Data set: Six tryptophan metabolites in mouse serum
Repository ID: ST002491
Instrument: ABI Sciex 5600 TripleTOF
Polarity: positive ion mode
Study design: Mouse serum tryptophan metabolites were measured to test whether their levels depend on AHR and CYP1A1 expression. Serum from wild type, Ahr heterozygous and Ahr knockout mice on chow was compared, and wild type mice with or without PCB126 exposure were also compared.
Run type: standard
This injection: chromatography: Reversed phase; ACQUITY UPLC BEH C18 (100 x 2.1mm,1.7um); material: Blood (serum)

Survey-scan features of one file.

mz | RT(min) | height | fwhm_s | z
330.1971 | 0.60 | 6.6e1 | 33 | -
316.1816 | 0.60 | 6.5e1 | 21 | -
237.1454 | 0.60 | 5.9e1 | 17 | -
179.1051 | 0.60 | 5.9e1 | 12 | -
223.9072 | 0.60 | 4.9e1 | 21 | -
79.0205 | 0.60 | 4.2e1 | 26 | -
219.1748 | 0.60 | 4.1e1 | 17 | -
290.8915 | 0.64 | 1.7e2 | 10 | -
447.2907 | 0.64 | 1.5e2 | 17 | -
299.1086 | 0.64 | 1.5e2 | 19 | -
361.2352 | 0.64 | 1.3e2 | 14 | -
237.8653 | 0.64 | 1.2e2 | 29 | -
313.8493 | 0.64 | 1.0e2 | 40 | -
213.9226 | 0.64 | 1.0e2 | 14 | -
387.1955 | 0.64 | 9.0e1 | 33 | -
155.0020 | 0.64 | 8.5e1 | 29 | -
141.0533 | 0.64 | 8.1e1 | 10 | -
279.8638 | 0.64 | 7.7e1 | 33 | -
141.9826 | 0.64 | 7.3e1 | 24 | -
263.8658 | 0.64 | 6.2e1 | 31 | -
408.7881 | 0.68 | 6.1e1 | 29 | -
517.2983 | 0.68 | 6.1e1 | 14 | -
315.8435 | 0.68 | 5.9e1 | 24 | -
217.8594 | 0.68 | 5.4e1 | 14 | -
299.1453 | 0.71 | 1.5e2 | 14 | -
194.1176 | 0.75 | 1.1e3 | 7 | 1
296.8592 | 0.75 | 1.2e2 | 31 | -
329.1923 | 0.79 | 2.0e2 | 17 | -
256.0813 | 0.79 | 1.3e2 | 7 | -
239.0894 | 0.79 | 1.1e2 | 29 | -
453.3061 | 0.83 | 2.3e2 | 19 | -
316.1746 | 0.83 | 2.1e2 | 14 | -
131.9671 | 0.83 | 2.0e2 | 31 | -
114.9707 | 0.83 | 2.0e2 | 31 | -
195.0998 | 0.83 | 1.8e2 | 14 | -
184.9854 | 0.83 | 1.8e2 | 50 | -
293.1979 | 0.83 | 1.4e2 | 36 | -
445.2765 | 0.83 | 1.3e2 | 24 | -
161.9693 | 0.83 | 1.2e2 | 24 | -
69.0136 | 0.83 | 1.2e2 | 40 | -
